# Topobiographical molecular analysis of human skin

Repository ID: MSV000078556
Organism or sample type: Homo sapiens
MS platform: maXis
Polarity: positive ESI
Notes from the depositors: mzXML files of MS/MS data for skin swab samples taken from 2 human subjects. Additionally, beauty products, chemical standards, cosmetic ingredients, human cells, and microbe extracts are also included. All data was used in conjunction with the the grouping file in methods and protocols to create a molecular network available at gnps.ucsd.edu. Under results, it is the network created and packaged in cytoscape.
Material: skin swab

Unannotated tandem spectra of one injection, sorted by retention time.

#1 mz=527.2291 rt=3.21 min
181.050 <999> 343.102 <190> 185.080 <188> 199.060 <111> 325.091 <97> 182.053 <86> 153.055 <69> 154.062 <32>.

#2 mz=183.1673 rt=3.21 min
156.138 <999> 181.049 <599> 154.057 <135> 157.143 <124> 108.018 <98> 133.037 <79> 137.099 <79> 155.945 <79> 159.971 <76> 109.027 <68> 156.074 <68> 164.130 <68> 95.045 <65> 110.036 <65> 121.025 <59> 125.017 <59> 166.096 <59> 141.064 <56> 151.068 <56> 167.105 <56> 97.973 <53> 98.959 <53>.

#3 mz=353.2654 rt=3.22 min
351.184 <999> 351.212 <761> 119.084 <309> 317.165 <283> 334.210 <239> 122.062 <230> 202.152 <221> 262.151 <221> 97.068 <212> 131.002 <212> 286.052 <212> 211.073 <194> 152.096 <186> 235.127 <186> 291.054 <186> 229.169 <177> 262.122 <177> 291.169 <177> 295.173 <177> 324.021 <177> 334.130 <177> 336.220 <177>.

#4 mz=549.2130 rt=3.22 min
337.105 <999> 338.109 <201> 233.077 <195> 181.049 <186> 546.644 <109> 547.155 <100> 365.129 <89> 183.058 <72> 546.153 <72> 105.032 <68> 341.186 <68> 339.106 <67> 343.092 <51> 337.172 <49> 368.722 <49> 185.073 <47> 233.113 <47> 454.135 <47> 109.068 <46> 526.996 <46> 546.289 <46> 122.069 <44>.

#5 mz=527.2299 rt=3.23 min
181.050 <999> 343.102 <199> 185.081 <182> 153.054 <123> 199.060 <101> 182.052 <84> 325.091 <62> 125.060 <53> 154.060 <52> 140.046 <45> 275.091 <32>.

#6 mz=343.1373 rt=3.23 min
163.075 <999> 105.033 <630> 181.052 <415> 265.017 <217> 283.027 <197> 238.053 <134> 165.091 <132> 267.011 <122> 149.060 <105> 164.079 <103> 325.086 <99> 109.063 <79> 140.046 <77> 155.069 <77> 199.058 <77> 238.996 <77> 326.091 <77> 241.110 <75> 108.971 <71> 137.057 <71> 150.984 <71> 327.080 <69>.

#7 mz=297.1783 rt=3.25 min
279.138 <999> 237.088 <485> 223.080 <361> 133.066 <314> 251.106 <295> 193.120 <270> 211.076 <241> 280.140 <233> 107.049 <215> 295.155 <211> 218.070 <204> 225.091 <204> 238.095 <201> 157.069 <190> 166.073 <190> 151.075 <175> 199.079 <171> 131.048 <160> 173.094 <153> 165.071 <146> 237.127 <146> 128.058 <142>.

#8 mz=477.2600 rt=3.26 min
297.148 <999> 279.136 <635> 267.154 <304> 298.151 <295> 280.139 <269> 237.092 <193> 224.077 <166> 265.139 <155> 219.080 <133> 261.127 <133> 251.104 <131> 315.162 <118> 223.077 <111> 145.052 <107> 199.077 <107> 200.081 <98> 211.072 <98> 195.082 <95> 233.078 <95> 266.144 <95> 151.038 <84> 191.084 <84>.

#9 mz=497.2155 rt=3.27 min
151.039 <999> 313.091 <351> 185.080 <259> 169.050 <179> 295.081 <151> 314.097 <68> 152.043 <67> 495.253 <65> 125.060 <63> 275.092 <63> 253.071 <61> 123.044 <54> 296.083 <54> 139.039 <48> 153.053 <41> 154.061 <41> 127.039 <39> 211.064 <39> 186.086 <36> 124.049 <31>.

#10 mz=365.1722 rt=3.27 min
363.177 <999> 195.097 <613> 109.062 <573> 183.101 <573> 191.091 <373> 99.044 <360> 245.112 <360> 152.035 <346> 290.243 <346> 363.219 <346> 135.084 <333> 148.089 <333> 149.124 <333> 207.132 <320> 225.118 <320> 227.169 <320> 356.156 <320> 147.052 <306> 170.055 <306> 185.114 <306> 254.171 <306> 321.190 <306>.

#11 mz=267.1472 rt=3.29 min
265.142 <999> 245.047 <640> 249.145 <386> 171.115 <333> 153.091 <281> 116.062 <263> 119.084 <263> 207.146 <254> 238.088 <237> 106.089 <228> 149.098 <219> 180.090 <219> 240.188 <219> 144.088 <210> 181.121 <210> 187.018 <210> 205.101 <210> 95.086 <202> 148.048 <193> 227.034 <193> 231.135 <193> 249.184 <193>.

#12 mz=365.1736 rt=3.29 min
363.176 <999> 195.097 <591> 309.168 <521> 308.214 <507> 363.218 <507> 177.134 <464> 291.155 <436> 277.089 <422> 291.191 <422> 348.168 <394> 363.658 <366> 277.128 <352> 327.237 <352> 192.109 <338> 233.184 <338> 237.079 <338> 326.140 <338> 354.159 <338> 91.052 <324> 275.191 <324> 93.034 <310> 121.065 <310>.

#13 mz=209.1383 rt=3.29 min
149.060 <999> 105.033 <447> 151.112 <155> 163.108 <144> 191.107 <137> 173.097 <123> 165.126 <120> 201.093 <98> 135.119 <95> 146.117 <95> 109.062 <91> 93.070 <88> 99.044 <88> 133.104 <88> 189.070 <84> 117.064 <81> 153.125 <81> 182.129 <81> 193.091 <81> 207.103 <81> 95.086 <77> 105.072 <77>.

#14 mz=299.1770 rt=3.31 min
155.107 <999> 109.063 <975> 257.242 <975> 263.141 <975> 223.132 <953> 235.164 <929> 183.101 <906> 125.093 <837> 229.077 <767> 297.174 <767> 198.079 <697> 197.157 <674> 124.016 <627> 152.074 <604> 221.107 <604> 231.109 <604> 238.051 <604> 243.043 <604> 267.164 <604> 283.149 <604> 149.131 <581> 161.094 <581>.

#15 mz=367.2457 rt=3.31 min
365.136 <999> 251.126 <263> 365.190 <244> 309.165 <131> 310.174 <98> 349.172 <83> 267.169 <69> 293.137 <68> 291.154 <66> 349.202 <62> 167.068 <51> 247.085 <48> 252.132 <45> 297.188 <45> 195.097 <41> 179.006 <39> 243.098 <39> 141.071 <38> 210.090 <38> 248.150 <38> 290.139 <38> 294.131 <38>.

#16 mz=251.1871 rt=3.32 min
249.108 <999> 232.078 <275> 233.151 <204> 143.112 <163> 193.166 <163> 227.094 <163> 233.074 <133> 107.088 <127> 215.145 <122> 123.079 <117> 237.107 <117> 91.983 <112> 95.051 <112> 119.085 <112> 159.084 <112> 175.112 <112> 234.120 <112> 155.102 <107> 162.093 <107> 173.131 <107> 230.073 <107> 235.140 <107>.

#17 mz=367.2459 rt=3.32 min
365.137 <999> 251.126 <249> 309.166 <173> 365.192 <88> 349.192 <56> 195.098 <55> 310.173 <40> 207.086 <39> 253.126 <38> 188.134 <37> 293.140 <37> 205.060 <33> 211.094 <30> 365.386 <30>.

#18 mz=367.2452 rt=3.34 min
365.136 <999> 251.126 <301> 365.192 <195> 309.165 <136> 273.186 <60> 293.138 <58> 225.119 <54> 243.098 <49> 195.135 <42> 310.172 <40> 255.129 <39> 329.029 <39> 153.130 <37> 247.089 <37> 253.063 <37> 296.095 <37> 149.054 <36> 162.070 <36> 226.124 <36> 269.120 <36> 283.104 <36> 136.051 <34>.

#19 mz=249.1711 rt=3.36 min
213.152 <999> 175.088 <860> 146.040 <777> 135.102 <749> 231.113 <721> 165.129 <694> 150.065 <666> 224.072 <666> 119.050 <638> 127.039 <638> 130.086 <638> 163.127 <638> 215.020 <638> 235.015 <638> 247.132 <638> 115.051 <610> 195.102 <610> 197.107 <610> 213.059 <610> 106.035 <583> 135.010 <583> 152.116 <583>.

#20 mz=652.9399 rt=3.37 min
337.105 <999> 338.109 <172> 335.194 <169> 651.388 <129> 323.179 <120> 650.676 <120> 650.910 <114> 346.109 <105> 650.394 <101> 367.204 <98> 641.881 <98> 365.131 <95> 181.086 <92> 160.122 <89> 610.184 <89> 133.069 <86> 333.226 <86> 644.368 <86> 245.143 <83> 343.161 <83> 352.185 <83> 651.280 <83>.

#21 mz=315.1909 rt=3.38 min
149.060 <999> 279.138 <754> 105.034 <456> 211.077 <214> 297.152 <159> 150.064 <151> 280.141 <135> 281.174 <114> 225.089 <112> 237.087 <112> 298.151 <94> 129.070 <86> 141.071 <74> 241.090 <72> 131.051 <69> 189.117 <69> 191.104 <69> 179.085 <65> 226.091 <65> 233.132 <65> 277.175 <63> 283.191 <63>.

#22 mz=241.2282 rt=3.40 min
123.116 <999> 223.132 <450> 111.079 <377> 121.105 <360> 209.063 <352> 105.034 <344> 239.058 <328> 209.152 <311> 239.126 <311> 95.086 <295> 225.150 <287> 93.069 <278> 207.137 <278> 151.119 <270> 239.092 <270> 220.095 <262> 163.110 <238> 199.063 <229> 156.092 <221> 201.093 <221> 219.062 <221> 223.188 <221>.

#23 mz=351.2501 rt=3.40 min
235.092 <999> 349.194 <785> 349.156 <685> 293.136 <557> 307.145 <557> 315.187 <528> 225.115 <428> 173.097 <386> 275.152 <386> 338.125 <386> 216.071 <371> 330.163 <371> 217.143 <357> 349.108 <357> 99.045 <343> 175.059 <328> 313.064 <328> 128.011 <314> 141.092 <314> 151.075 <314> 237.073 <314> 270.106 <314>.

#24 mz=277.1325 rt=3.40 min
213.062 <999> 257.245 <692> 161.132 <640> 159.117 <615> 189.131 <615> 220.108 <615> 107.082 <589> 214.079 <589> 229.070 <589> 240.092 <589> 261.146 <589> 181.081 <564> 205.154 <564> 217.092 <564> 223.183 <564> 239.061 <564> 100.931 <538> 119.088 <538> 208.973 <538> 227.166 <538> 245.071 <538> 261.215 <538>.

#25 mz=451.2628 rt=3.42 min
217.107 <999> 433.206 <388> 173.081 <366> 451.268 <190> 155.074 <164> 218.111 <160> 111.043 <144> 127.073 <127> 261.133 <119> 434.207 <119> 235.116 <105> 323.167 <105> 129.054 <89> 389.175 <85> 449.252 <81> 174.085 <79> 223.067 <65> 249.147 <65> 327.138 <65> 342.107 <61> 348.079 <61> 361.149 <57>.

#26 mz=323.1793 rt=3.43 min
323.181 <999> 303.075 <408> 321.167 <326> 285.075 <279> 307.187 <217> 136.091 <204> 236.101 <204> 177.061 <197> 209.120 <177> 246.121 <177> 286.072 <177> 238.075 <170> 93.071 <163> 281.183 <163> 303.153 <163> 95.090 <156> 121.102 <156> 137.053 <156> 205.125 <156> 226.085 <156> 181.046 <150> 206.071 <150>.

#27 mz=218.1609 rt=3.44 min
201.112 <999> 129.054 <302> 183.100 <197> 111.046 <174> 101.060 <163> 202.115 <120> 141.092 <69> 148.063 <64> 158.080 <58> 171.068 <58> 189.087 <58> 202.157 <58> 102.065 <56> 112.049 <56> 178.065 <56> 155.073 <54> 202.081 <54> 105.034 <51> 130.060 <51> 199.093 <51> 139.005 <49> 176.924 <49>.

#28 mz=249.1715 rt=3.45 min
191.107 <999> 139.041 <755> 189.090 <706> 247.131 <658> 95.051 <633> 180.042 <609> 98.095 <585> 140.138 <585> 167.058 <585> 229.193 <585> 171.096 <560> 207.060 <560> 247.108 <560> 119.084 <536> 133.102 <536> 227.100 <536> 234.062 <536> 125.059 <512> 128.978 <512> 177.127 <512> 181.054 <512> 190.904 <512>.

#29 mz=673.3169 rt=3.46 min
151.039 <999> 313.092 <527> 181.051 <254> 314.095 <115> 327.159 <97> 199.058 <83> 137.060 <78> 169.048 <74> 343.103 <69> 295.082 <57> 152.042 <56> 331.155 <55> 345.178 <55> 182.055 <53> 149.060 <51> 295.137 <49> 296.085 <47> 315.090 <46> 219.102 <45> 138.030 <44> 125.060 <41> 332.156 <41>.

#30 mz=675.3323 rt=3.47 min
313.091 <999> 151.039 <964> 365.136 <440> 169.048 <200> 337.106 <187> 328.161 <175> 335.181 <174> 137.059 <162> 163.075 <162> 327.157 <144> 314.094 <133> 295.083 <105> 152.044 <103> 315.098 <99> 181.049 <85> 343.101 <71> 331.157 <69> 141.093 <65> 139.039 <63> 516.303 <62> 219.103 <60> 449.261 <60>.

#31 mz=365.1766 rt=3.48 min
363.215 <999> 363.179 <735> 363.150 <643> 243.093 <574> 293.089 <379> 195.096 <367> 214.126 <333> 278.102 <333> 289.130 <321> 222.103 <310> 244.064 <298> 276.152 <298> 296.996 <298> 193.058 <287> 244.108 <287> 252.071 <287> 336.121 <287> 127.111 <276> 130.979 <276> 146.098 <276> 179.003 <276> 190.116 <276>.

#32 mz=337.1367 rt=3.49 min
335.183 <999> 151.077 <198> 179.086 <145> 98.973 <140> 331.113 <140> 170.050 <135> 135.079 <130> 93.071 <125> 147.123 <125> 151.062 <125> 178.020 <125> 106.037 <121> 167.072 <121> 175.122 <121> 208.129 <121> 157.084 <116> 159.062 <116> 178.089 <116> 261.070 <116> 281.178 <116> 303.229 <116> 131.016 <111>.

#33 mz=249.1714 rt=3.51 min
247.088 <999> 211.064 <911> 115.057 <882> 142.072 <734> 164.070 <734> 119.039 <705> 191.178 <676> 155.105 <647> 213.117 <647> 172.083 <617> 190.075 <617> 229.118 <617> 189.122 <587> 213.169 <587> 101.093 <558> 117.069 <558> 145.047 <558> 159.119 <558> 221.106 <558> 233.116 <558> 247.130 <558> 191.111 <529>.

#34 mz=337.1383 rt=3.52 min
335.182 <999> 335.143 <259> 123.083 <155> 211.054 <149> 241.076 <149> 249.062 <149> 235.136 <143> 315.136 <143> 111.078 <138> 241.113 <138> 247.083 <138> 261.105 <138> 128.114 <132> 155.107 <132> 282.174 <132> 320.167 <132> 321.193 <132> 169.066 <127> 141.089 <121> 250.123 <121> 278.141 <121> 319.211 <121>.

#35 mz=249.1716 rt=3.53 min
110.105 <999> 223.061 <899> 239.070 <866> 247.127 <866> 212.103 <832> 115.043 <766> 174.993 <766> 178.073 <766> 189.087 <766> 147.116 <732> 188.118 <732> 105.071 <699> 117.071 <699> 159.961 <699> 133.097 <666> 207.069 <666> 215.180 <666> 176.084 <632> 185.092 <632> 186.072 <632>.

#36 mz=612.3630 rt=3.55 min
283.168 <999> 307.168 <639> 107.048 <316> 284.174 <223> 295.102 <216> 133.051 <160> 301.180 <156> 131.045 <142> 361.180 <142> 150.075 <132> 181.048 <114> 199.147 <114> 115.040 <105> 141.071 <100> 317.112 <100> 379.198 <95> 121.065 <93> 109.068 <91> 189.123 <91> 337.111 <86> 277.094 <84> 308.170 <84>.

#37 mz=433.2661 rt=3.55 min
307.169 <999> 107.049 <412> 349.179 <224> 308.170 <210> 361.179 <159> 131.050 <148> 213.126 <135> 133.065 <111> 362.182 <99> 145.063 <98> 379.192 <91> 187.112 <89> 203.070 <85> 157.065 <75> 309.174 <72> 173.096 <68> 305.146 <67> 319.169 <65> 133.050 <61> 380.202 <59> 233.080 <52> 189.126 <51>.

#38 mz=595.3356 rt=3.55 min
307.169 <999> 107.049 <767> 349.176 <478> 283.169 <464> 361.180 <442> 131.049 <432> 133.059 <342> 173.057 <339> 295.101 <335> 350.185 <332> 308.173 <307> 331.167 <289> 379.192 <275> 410.215 <264> 203.070 <250> 325.178 <232> 373.180 <214> 362.184 <185> 97.028 <182> 284.168 <182> 409.199 <175> 385.209 <168>.

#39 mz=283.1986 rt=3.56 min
107.049 <999> 189.129 <248> 108.052 <210> 133.063 <179> 281.173 <138> 147.078 <124> 181.125 <112> 263.120 <98> 91.052 <86> 173.089 <83> 238.075 <83> 149.135 <78> 150.065 <78> 195.116 <78> 127.077 <75> 115.051 <69> 123.079 <69> 131.084 <69> 206.094 <69> 219.138 <69> 246.122 <69> 259.087 <69>.

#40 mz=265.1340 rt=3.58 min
173.060 <999> 205.086 <888> 190.063 <459> 217.085 <438> 206.089 <205> 115.053 <186> 145.063 <171> 117.069 <164> 203.070 <117> 174.063 <112> 130.042 <100> 235.096 <100> 155.058 <81> 224.102 <68> 102.047 <64> 167.065 <61> 146.068 <57> 218.090 <50> 263.124 <50> 175.072 <49> 187.078 <49> 157.061 <48>.

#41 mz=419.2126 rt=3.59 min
205.087 <999> 217.086 <492> 145.066 <311> 190.062 <273> 206.088 <204> 235.097 <190> 265.107 <189> 173.059 <179> 167.070 <168> 330.108 <167> 383.148 <157> 117.069 <146> 401.155 <144> 247.097 <130> 331.120 <117> 156.058 <114> 371.144 <86> 323.127 <83> 115.054 <80> 219.100 <79> 351.124 <74> 128.061 <72>.

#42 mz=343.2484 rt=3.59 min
163.074 <999> 105.034 <427> 106.036 <137> 137.061 <124> 164.078 <124> 149.098 <99> 292.195 <75> 131.082 <60> 303.119 <54> 255.177 <52> 125.063 <49> 153.086 <49> 154.093 <49> 163.043 <49> 209.158 <49> 139.080 <47> 251.137 <47> 291.194 <47> 341.200 <47> 147.085 <45> 151.112 <45> 216.085 <45>.

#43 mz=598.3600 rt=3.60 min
184.073 <999> 125.000 <397> 281.145 <151> 337.103 <147> 579.343 <130> 595.324 <130> 365.141 <120> 596.224 <113> 451.271 <110> 193.122 <106> 319.123 <106> 510.505 <103> 149.042 <99> 579.675 <96> 359.142 <92> 411.245 <92> 292.130 <89> 447.093 <89> 103.073 <86> 186.074 <86> 233.150 <86> 347.168 <86>.

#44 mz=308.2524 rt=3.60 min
123.066 <999> 141.090 <922> 247.083 <753> 290.211 <722> 136.076 <630> 122.059 <538> 223.134 <507> 256.115 <461> 191.115 <446> 118.078 <415> 275.202 <415> 209.111 <399> 291.132 <399> 203.099 <384> 210.121 <384> 239.003 <384> 245.152 <384> 275.135 <384> 295.100 <384> 133.049 <369> 169.095 <369> 258.149 <369>.

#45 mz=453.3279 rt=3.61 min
451.266 <999> 451.227 <424> 451.140 <246> 451.189 <173> 227.124 <146> 405.714 <146> 145.106 <128> 319.188 <128> 417.147 <128> 173.089 <123> 156.117 <119> 219.141 <119> 109.069 <114> 341.651 <114> 97.062 <109> 134.996 <109> 136.084 <109> 151.113 <109> 252.118 <109> 263.069 <109> 276.096 <109> 282.038 <109>.

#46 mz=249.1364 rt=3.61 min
175.114 <999> 228.099 <943> 123.020 <694> 141.095 <694> 194.206 <694> 109.066 <666> 125.099 <666> 187.109 <666> 205.122 <638> 229.082 <638> 121.030 <610> 131.086 <610> 191.102 <610> 229.160 <610> 247.076 <610> 155.106 <583> 184.074 <583> 185.043 <583> 212.091 <583> 148.181 <555> 149.124 <555> 193.115 <555>.

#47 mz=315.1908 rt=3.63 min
149.059 <999> 107.049 <363> 105.034 <250> 150.063 <210> 277.121 <165> 133.066 <129> 106.037 <120> 211.076 <103> 237.096 <96> 134.067 <89> 191.106 <87> 127.059 <74> 145.105 <74> 298.172 <62> 278.118 <60> 181.128 <58> 253.095 <58> 137.134 <56> 223.073 <56> 260.114 <56> 295.053 <56> 155.104 <54>.

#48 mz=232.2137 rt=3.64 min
106.087 <999> 171.136 <845> 217.114 <250> 179.064 <220> 159.147 <213> 212.080 <206> 105.033 <191> 169.084 <191> 200.029 <191> 108.088 <184> 135.119 <184> 209.056 <184> 215.181 <184> 93.071 <176> 149.098 <176> 200.088 <176> 214.181 <176> 215.063 <176> 95.086 <169> 107.088 <169> 143.055 <169> 155.978 <169>.

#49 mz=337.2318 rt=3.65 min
335.181 <999> 131.032 <372> 269.130 <372> 192.128 <359> 335.141 <359> 205.121 <307> 235.134 <307> 267.011 <307> 199.136 <295> 301.146 <295> 313.068 <295> 122.071 <282> 139.076 <282> 159.102 <282> 229.157 <282> 259.079 <269> 302.175 <269> 316.688 <269> 318.221 <269> 151.078 <256> 181.038 <256> 207.138 <256>.

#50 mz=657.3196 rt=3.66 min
181.049 <999> 343.103 <324> 182.054 <158> 199.060 <158> 107.050 <107> 283.082 <107> 133.063 <104> 297.145 <99> 344.105 <78> 339.159 <75> 157.064 <70> 315.161 <57> 158.068 <54> 321.148 <49> 405.181 <48> 153.089 <46> 357.159 <46> 133.086 <44> 155.074 <44> 227.142 <44> 200.063 <43> 289.181 <43>.

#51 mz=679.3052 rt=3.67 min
365.134 <999> 337.106 <430> 366.137 <200> 338.107 <185> 461.275 <96> 367.206 <80> 337.199 <74> 367.146 <70> 168.098 <67> 365.203 <67> 338.203 <65> 167.082 <63> 376.220 <63> 463.271 <63> 237.135 <61> 355.212 <61> 545.328 <61> 181.043 <59> 273.168 <59> 323.685 <59> 521.162 <59> 672.252 <59>.

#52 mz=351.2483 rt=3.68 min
349.197 <999> 349.164 <475> 151.098 <346> 207.138 <287> 299.215 <287> 317.209 <287> 174.084 <277> 303.122 <277> 164.114 <267> 181.124 <257> 192.126 <247> 203.140 <247> 270.250 <247> 317.164 <247> 336.184 <247> 349.102 <247> 109.077 <237> 156.096 <237> 165.093 <237> 245.068 <237> 333.204 <237> 129.075 <228>.

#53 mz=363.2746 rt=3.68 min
163.074 <999> 345.229 <906> 217.143 <866> 143.105 <853> 164.079 <773> 105.031 <599> 325.200 <559> 203.129 <506> 95.088 <400> 319.681 <400> 291.195 <386> 255.079 <373> 134.074 <360> 289.171 <346> 332.693 <346> 270.152 <333> 326.196 <333> 129.091 <320> 169.141 <320> 172.073 <320> 193.123 <320> 263.182 <306>.

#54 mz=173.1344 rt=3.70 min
155.107 <999> 95.086 <320> 109.101 <261> 119.085 <252> 137.095 <225> 156.109 <173> 113.059 <125> 101.060 <96> 127.111 <76> 99.080 <65> 120.087 <56> 91.055 <52> 93.073 <43> 153.872 <43> 109.039 <42> 109.068 <42> 111.048 <40> 107.085 <39> 117.069 <37> 128.112 <37> 99.045 <36> 104.006 <36>.

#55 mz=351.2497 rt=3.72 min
349.197 <999> 349.163 <354> 195.102 <151> 207.132 <128> 151.112 <106> 272.097 <106> 97.063 <94> 163.076 <94> 223.085 <94> 253.192 <94> 139.001 <90> 201.163 <90> 309.151 <90> 314.180 <90> 315.235 <90> 181.121 <87> 190.133 <87> 315.201 <87> 340.256 <87> 342.339 <87> 149.134 <83> 171.120 <83>.

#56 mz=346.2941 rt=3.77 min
311.221 <999> 211.169 <619> 293.211 <552> 312.226 <197> 163.076 <174> 275.200 <174> 193.157 <157> 207.135 <119> 106.037 <100> 119.085 <97> 212.171 <97> 155.107 <88> 127.111 <87> 157.083 <74> 149.097 <71> 321.098 <68> 105.035 <65> 131.082 <62> 227.164 <62> 291.197 <57> 235.203 <56> 169.123 <53>.

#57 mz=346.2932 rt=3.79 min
311.221 <999> 293.210 <749> 211.169 <490> 312.225 <413> 275.201 <288> 127.113 <214> 164.080 <211> 105.033 <202> 155.111 <202> 212.172 <187> 149.095 <172> 310.236 <164> 327.184 <161> 233.194 <155> 294.216 <155> 291.153 <146> 257.190 <137> 175.148 <134> 344.204 <131> 295.214 <122> 313.224 <122> 193.160 <119>.

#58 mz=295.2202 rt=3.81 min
209.117 <999> 210.122 <352> 155.104 <291> 277.177 <235> 293.173 <217> 191.106 <213> 107.085 <156> 163.110 <156> 181.120 <149> 275.253 <146> 259.168 <142> 177.126 <139> 192.109 <132> 207.142 <132> 179.105 <128> 121.103 <117> 157.100 <117> 257.250 <117> 277.215 <117> 275.203 <114> 128.058 <100> 250.161 <100>.

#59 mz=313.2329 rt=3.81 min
149.060 <999> 209.117 <280> 211.165 <244> 105.034 <216> 193.161 <205> 181.122 <144> 127.108 <141> 155.106 <136> 277.183 <136> 208.141 <125> 125.095 <116> 183.137 <108> 91.054 <100> 143.071 <86> 275.201 <86> 105.073 <77> 294.212 <77> 109.066 <75> 169.120 <75> 183.101 <75> 232.122 <75> 137.055 <72>.

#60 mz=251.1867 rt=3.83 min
199.079 <999> 189.128 <942> 211.122 <799> 249.207 <771> 205.165 <742> 206.094 <742> 223.118 <742> 233.071 <742> 247.088 <742> 219.144 <713> 249.149 <713> 121.104 <685> 163.074 <685> 214.105 <685> 111.079 <657> 146.189 <657> 181.068 <657> 229.058 <657> 189.051 <628> 231.120 <628> 233.148 <628> 143.074 <599>.

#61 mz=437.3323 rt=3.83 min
435.273 <999> 435.236 <457> 153.092 <180> 105.069 <168> 134.032 <162> 217.077 <162> 225.116 <162> 377.242 <162> 407.787 <162> 329.192 <156> 85.943 <150> 123.039 <150> 193.083 <150> 271.169 <150> 354.171 <150> 227.130 <144> 320.111 <144> 355.189 <144> 109.070 <138> 123.123 <138> 177.096 <138> 251.116 <138>.

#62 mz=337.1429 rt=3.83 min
335.184 <999> 128.063 <229> 267.027 <229> 175.161 <182> 205.079 <170> 125.095 <165> 195.060 <165> 296.177 <165> 135.118 <159> 168.070 <159> 177.088 <153> 170.977 <147> 273.150 <147> 105.070 <141> 171.125 <141> 209.118 <141> 239.147 <141> 239.972 <141> 115.053 <135> 232.992 <135> 301.163 <135> 321.175 <135>.

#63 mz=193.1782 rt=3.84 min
105.034 <999> 123.043 <221> 135.118 <135> 106.036 <116> 175.147 <56> 177.091 <46> 93.069 <44> 124.047 <33>.
